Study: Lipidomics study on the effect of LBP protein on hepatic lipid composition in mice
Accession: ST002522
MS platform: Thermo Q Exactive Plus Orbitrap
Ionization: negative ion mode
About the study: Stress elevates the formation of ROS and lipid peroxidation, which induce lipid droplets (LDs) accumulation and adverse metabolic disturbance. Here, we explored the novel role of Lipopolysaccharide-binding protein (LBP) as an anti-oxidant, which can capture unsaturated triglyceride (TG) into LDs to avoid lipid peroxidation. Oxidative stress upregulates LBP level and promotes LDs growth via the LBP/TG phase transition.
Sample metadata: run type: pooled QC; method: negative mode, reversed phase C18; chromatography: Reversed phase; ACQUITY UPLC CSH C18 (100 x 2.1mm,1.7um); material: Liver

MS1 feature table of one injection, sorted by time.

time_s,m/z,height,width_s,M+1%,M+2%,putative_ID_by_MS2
517,847.5299,1.3e6,5,52,-,PI 35:2; C44H81O13P [M-H]-
518,918.5427,5.1e6,12,54,-,C48H82NNaO12P-
521,850.5548,3.7e8,6,53,17,PC 38:6; C46H80NO8P [M+HCOO]-
521,1656.1118,8.1e6,6,99,59,
521,212.6387,4.3e6,6,15,-,
521,212.8895,2.3e6,6,-,-,
521,212.6453,1.9e6,6,15,-,
521,791.5368,1.1e6,6,-,-,
525,909.5447,1.4e7,8,54,18,PI 40:6; C49H83O13P [M-H]-
525,814.5578,2.1e6,15,-,-,PC 35:3; C43H80NO8P [M+HCOO]-
526,1682.1266,1.2e6,5,101,51,
528,876.5706,7.1e7,7,56,17,PC 40:7; C48H82NO8P [M+HCOO]-
528,944.5577,2.7e6,5,49,-,C50H84NNaO12P-
529,788.5187,1.2e7,7,50,-,PE 40:7; C45H76NO8P [M-H]-
529,815.5533,2.3e6,9,48,20,
529,812.5193,1.6e6,7,47,-,PE 42:9; C47H76NO8P [M-H]-
529,799.5463,1.6e6,9,-,-,
530,747.5616,5.9e7,7,45,12,
530,762.5033,3.8e7,5,48,13,
530,738.5038,2.3e7,7,45,11,PE 36:4; C41H74NO8P [M-H]-
530,531.3461,2.1e6,5,-,-,
530,736.4883,2.0e6,6,41,-,PE 36:5; C41H72NO8P [M-H]-
530,744.4933,1.8e6,5,-,-,C43H71NO7P-
530,773.5296,1.6e6,8,47,-,PG 36:2; C42H79O10P [M-H]-
530,745.4998,1.4e6,6,42,-,
530,720.4940,1.0e6,5,47,-,
532,750.5013,2.5e7,5,49,14,PE 37:5; C42H74NO8P [M-H]-
532,712.4882,1.0e7,8,45,9,PE 34:3; C39H72NO8P [M-H]-
532,265.1460,4.6e6,8,11,6,
532,559.4697,2.6e6,7,42,10,C36H63O4-
532,557.4541,2.1e6,8,41,-,C36H61O4-
532,741.5123,2.0e6,7,37,-,
532,859.5282,1.9e6,15,-,-,PI 36:3; C45H81O13P [M-H]-
532,883.5290,1.3e6,9,65,-,PI 38:5; C47H81O13P [M-H]-
532,616.4947,1.3e6,6,37,-,
532,920.5594,1.2e6,5,43,-,
532,771.5135,1.2e6,8,60,-,
533,834.5242,1.9e8,5,61,19,PS 40:6; C46H78NO10P [M-H]-
533,790.5345,1.9e7,5,51,16,
533,685.4774,4.5e6,5,41,11,C38H70O8P-
533,723.4930,3.8e6,7,51,-,C41H72O8P-
533,860.5370,2.4e6,7,-,-,PS 42:7; C48H80NO10P [M-H]-
533,759.5137,2.2e6,7,38,16,PG 35:2; C41H77O10P [M-H]-
533,208.6310,2.2e6,5,17,-,
533,208.8818,1.4e6,7,-,-,
533,902.5115,1.1e6,7,69,25,
534,856.5056,5.4e6,7,55,26,
534,873.5445,4.4e6,5,55,-,PI 37:3; C46H83O13P [M-H]-
534,231.9297,1.8e6,8,-,-,
534,924.4940,1.7e6,7,61,-,
536,902.5866,1.3e6,5,-,-,C50H84NO8P [M+HCOO]-
537,776.5402,4.6e7,7,47,12,
538,894.5423,1.7e6,12,60,-,
541,885.5442,4.2e8,7,53,17,
541,826.5556,3.2e8,9,49,14,
541,1544.0596,6.2e6,7,90,46,
541,221.3860,4.8e6,7,15,-,
541,1667.1009,4.1e6,6,107,55,
541,1608.1095,4.0e6,6,87,58,
541,206.6387,3.7e6,9,13,-,
541,221.6369,2.6e6,7,-,-,
541,221.3930,2.1e6,7,21,-,
541,206.8896,1.8e6,9,-,-,
541,206.6450,1.7e6,9,-,-,
541,221.6438,1.1e6,7,-,-,
543,762.5032,2.8e8,9,49,13,
543,1526.0130,2.9e6,7,81,47,
543,1649.0546,2.6e6,6,109,47,
543,766.5331,1.2e6,7,78,24,
545,911.5604,3.2e6,7,54,20,PI 40:5; C49H85O13P [M-H]-
545,951.2291,1.4e6,6,87,71,
545,830.4908,1.4e6,13,65,-,C44H74NNaO10P-
545,301.5412,1.2e6,11,-,-,
546,1570.0745,1.5e6,7,107,53,
547,852.5708,9.6e7,7,53,15,PC 38:5; C46H82NO8P [M+HCOO]-
547,864.5699,2.0e6,6,-,-,PC 39:6; C47H82NO8P [M+HCOO]-
547,213.1427,1.2e6,7,-,-,
549,788.5190,1.3e8,6,52,14,
549,856.5064,2.0e6,5,-,-,
549,1596.0910,1.7e6,5,95,-,
549,920.5588,1.4e6,6,38,-,C48H84NNaO12P-
550,747.5139,3.1e7,9,46,12,
550,876.5714,1.6e6,5,-,-,
550,1547.0758,1.3e6,8,-,-,
551,861.5446,2.2e7,6,53,15,PI 36:2; C45H83O13P [M-H]-
552,810.5238,5.4e7,9,51,14,
552,1568.0812,1.3e6,8,86,-,
554,802.5553,5.4e8,8,48,14,
554,1560.1121,1.7e7,5,92,46,
554,200.6387,5.9e6,8,13,-,
554,200.8895,2.9e6,8,-,-,
554,742.5338,2.8e6,8,50,-,
554,200.6448,2.7e6,8,16,-,
554,836.5390,2.2e6,10,53,-,
554,200.8955,1.3e6,8,-,-,
555,794.5310,1.2e6,6,47,-,C44H77NO9P-
556,870.5422,3.3e6,10,48,20,
558,864.5714,6.1e6,5,43,-,PC 39:6; C47H82NO8P [M+HCOO]-
558,1586.1261,2.3e6,6,88,53,
558,814.5326,1.7e6,6,50,-,C47H78NO8P [M-H]-
558,797.5293,1.7e6,6,51,-,PG 38:4; C44H79O10P [M-H]-
558,1173.7526,1.4e6,4,-,-,
558,879.5896,1.0e6,6,-,-,
559,828.5711,1.0e8,7,52,14,
559,688.4881,5.4e6,7,41,9,
559,749.5767,2.5e6,7,58,-,SM 34:0;O2; C39H81N2O6P [M+HCOO]-
559,744.5590,2.4e6,5,50,-,C41H78NO10-
559,896.5578,1.6e6,7,58,-,
559,207.1426,1.2e6,7,14,-,
559,1612.1416,1.1e6,5,97,-,
560,1175.7684,1.4e6,7,84,36,
561,738.5032,3.1e8,7,46,12,
561,1522.0750,2.6e6,7,99,50,
563,1478.0134,5.8e6,7,98,51,C82H147N2O16P2-
563,806.4910,4.1e6,7,46,16,C42H74NNaO10P-
564,786.5243,4.5e6,8,50,-,PS 36:2; C42H78NO10P [M-H]-
564,1504.0282,2.9e6,6,79,45,
565,899.5596,1.2e6,7,-,-,PI 39:4; C48H85O13P [M-H]-
567,764.5187,2.3e8,7,49,14,
567,832.5062,4.1e6,8,50,-,
567,1530.0446,3.7e6,5,107,50,
567,840.5712,3.1e6,7,50,-,
568,887.5601,9.4e7,7,53,16,
568,852.5710,2.3e7,8,53,-,PC 38:5; C46H82NO8P [M+HCOO]-
568,773.5289,1.0e7,7,50,17,PG 36:2; C42H79O10P [M-H]-
568,911.5606,6.1e6,7,55,18,PI 40:5; C49H85O13P [M-H]-
568,221.8900,1.0e6,7,-,-,
570,790.5320,2.4e6,6,53,22,
570,1548.0902,1.9e6,5,93,43,
571,828.5712,1.5e8,7,51,14,
571,1612.1421,2.1e6,4,95,46,
571,207.1427,1.7e6,7,-,-,
572,896.5582,2.7e6,8,53,16,
572,810.5622,1.1e6,8,71,-,
574,714.5035,1.7e8,7,44,11,
574,746.5087,2.4e7,7,49,12,
574,790.5585,7.4e6,7,45,13,
574,1498.0757,2.3e6,5,89,43,
575,899.5602,1.1e7,7,53,18,PI 39:4; C48H85O13P [M-H]-
575,782.4908,3.6e6,5,43,10,
575,1430.0145,2.2e6,5,78,45,C78H147N2O16P2-
578,854.5865,2.2e7,8,54,14,PC 38:4; C46H84NO8P [M+HCOO]-
578,840.5710,1.2e7,6,53,16,
578,776.5186,1.1e7,6,48,13,PE 39:6; C44H76NO8P [M-H]-
579,772.5242,6.2e6,7,-,-,C45H76NO7P [M-H]-
579,836.5393,2.9e6,9,54,16,PS 40:5; C46H80NO10P [M-H]-
580,740.5191,1.3e8,7,46,12,
580,812.5394,5.6e6,9,54,12,
580,1482.0450,1.6e6,5,105,45,C82H151N2O16P2-
581,808.5067,5.5e6,7,49,-,C42H76NNaO10P-
583,568.4913,3.2e6,7,36,7,C34H66NO5-
583,558.4617,1.1e6,5,-,-,
584,812.5768,4.9e6,7,52,15,C44H82NO7P [M+HCOO]-
584,559.4691,1.0e6,16,34,-,
586,748.5239,4.0e6,5,46,10,C43H76NO7P [M-H]-
586,832.5060,3.7e6,7,48,-,
586,752.5191,3.1e6,7,46,-,PE 37:4; C42H76NO8P [M-H]-
586,824.5401,1.0e6,10,51,-,
587,764.5185,4.7e7,10,49,-,
587,838.5912,5.5e6,7,51,13,C46H84NO7P [M+HCOO]-
588,816.5711,1.6e7,7,51,15,PC 35:2; C43H82NO8P [M+HCOO]-
588,913.5753,1.0e7,5,58,18,PI 40:4; C49H87O13P [M-H]-
588,884.5586,1.2e6,5,-,-,
591,887.5593,2.0e7,8,52,17,
592,878.5859,1.6e8,8,56,17,C48H84NO8P [M+HCOO]-
592,1712.1736,2.2e6,5,102,65,
592,219.6465,1.7e6,8,17,-,
594,946.5739,4.0e6,10,61,19,C50H86NNaO12P-
594,904.6019,3.5e6,7,50,16,
595,790.5344,7.2e6,8,51,-,
596,722.5088,5.7e7,7,47,12,C41H73NO7P-
596,790.4955,2.3e6,7,43,9,C42H74NNaO9P-
596,842.5864,1.5e6,11,48,-,PC 37:3; C45H84NO8P [M+HCOO]-
598,752.5191,2.7e7,5,48,14,
598,766.5346,2.1e7,7,49,14,
598,820.5071,1.9e6,5,40,-,C43H76NNaO10P-
598,834.5229,1.8e6,7,50,-,
598,788.5766,1.2e6,7,49,12,
599,748.5244,1.8e7,8,50,12,C43H75NO7P-
599,838.5552,3.8e6,9,50,15,
600,1025.2483,1.3e6,7,92,96,
602,778.5556,1.1e8,7,46,12,
602,846.5431,5.3e6,7,50,14,
602,1512.1126,2.0e6,7,85,-,
603,774.5406,1.4e6,9,-,-,C45H78NO7P [M-H]-
605,775.5931,1.1e7,7,46,11,SM 36:1;O2; C41H83N2O6P [M+HCOO]-
605,863.5603,3.9e6,8,52,16,PI 36:1; C45H85O13P [M-H]-
605,1538.1272,1.8e6,5,83,42,
605,818.5657,1.0e6,7,48,-,C47H82NO8P [M-H]-
606,872.5582,5.4e6,8,53,15,
606,842.5871,2.2e6,7,61,20,
607,724.5245,2.4e6,7,51,-,
609,804.5708,4.1e8,8,49,14,
609,1564.1434,1.0e7,5,92,50,
609,201.1426,4.6e6,8,13,-,
609,744.5508,2.5e6,7,37,10,
609,201.3934,2.2e6,7,-,-,
609,698.5083,2.1e6,7,52,-,C39H74NO7P [M-H]-
609,201.1486,2.0e6,8,14,-,
610,913.5758,4.0e6,7,57,17,PI 40:4; C49H87O13P [M-H]-
